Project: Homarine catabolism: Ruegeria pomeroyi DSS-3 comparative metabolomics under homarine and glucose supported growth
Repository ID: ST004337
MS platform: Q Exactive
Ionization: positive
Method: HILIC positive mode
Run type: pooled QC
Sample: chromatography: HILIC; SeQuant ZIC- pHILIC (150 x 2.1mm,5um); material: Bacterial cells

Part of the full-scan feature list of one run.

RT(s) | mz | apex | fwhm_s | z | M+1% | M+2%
1394 | 118.0653 | 6.3e5 | 6 | - | - | -
1396 | 118.0653 | 6.1e5 | 2 | - | - | -
1398 | 118.0653 | 6.2e5 | 6 | - | - | -
1400 | 143.0395 | 2.4e5 | 143 | - | - | -
1404 | 118.0653 | 6.1e5 | 3 | - | - | -
1406 | 118.0653 | 6.3e5 | 2 | - | - | -
1410 | 74.0607 | 2.1e5 | 5 | - | - | -
1415 | 118.0653 | 6.7e5 | 8 | - | - | -
1426 | 103.0869 | 2.3e5 | 6 | - | - | -
1426 | 74.0607 | 4.8e5 | 10 | - | - | -
1431 | 103.0869 | 2.6e5 | 4 | - | - | -
1431 | 118.0653 | 9.0e5 | 44 | - | - | -
1450 | 180.0443 | 2.7e5 | 468 | - | - | -
1451 | 76.0399 | 1.5e5 | 2 | - | - | -
1455 | 123.0404 | 1.9e5 | 264 | - | - | -
1461 | 118.0653 | 9.0e5 | 10 | - | - | -
1462 | 97.9917 | 6.7e5 | 140 | - | - | -
1464 | 116.0021 | 2.0e5 | 89 | - | - | -
1464 | 60.0644 | 2.1e5 | 26 | - | - | -
1471 | 118.0653 | 8.9e5 | 3 | - | - | -
1471 | 76.0399 | 2.1e5 | 22 | - | - | -
1482 | 95.0496 | 7.0e5 | 72 | - | - | -
1482 | 157.0284 | 1.7e5 | 84 | - | - | -
1482 | 118.0653 | 9.1e5 | 10 | - | - | -
1483 | 96.9577 | 1.5e5 | 58 | - | - | -
1483 | 118.0653 | 9.0e5 | 3 | - | - | -
1483 | 61.0404 | 5.1e5 | 65 | - | - | -
1484 | 76.0399 | 2.3e5 | 11 | - | - | -
1486 | 60.0451 | 4.8e6 | 63 | 1 | 0 | -
1486 | 61.0485 | 3.6e5 | 63 | - | - | -
1487 | 162.9290 | 1.6e5 | 127 | - | - | -
1488 | 124.0870 | 1.6e5 | 27 | - | - | -
1488 | 228.0687 | 1.5e5 | 110 | - | - | -
1490 | 118.0653 | 9.3e5 | 5 | - | - | -
1494 | 114.0915 | 5.1e5 | 586 | - | - | -
1499 | 136.9708 | 2.3e5 | 2 | - | - | -
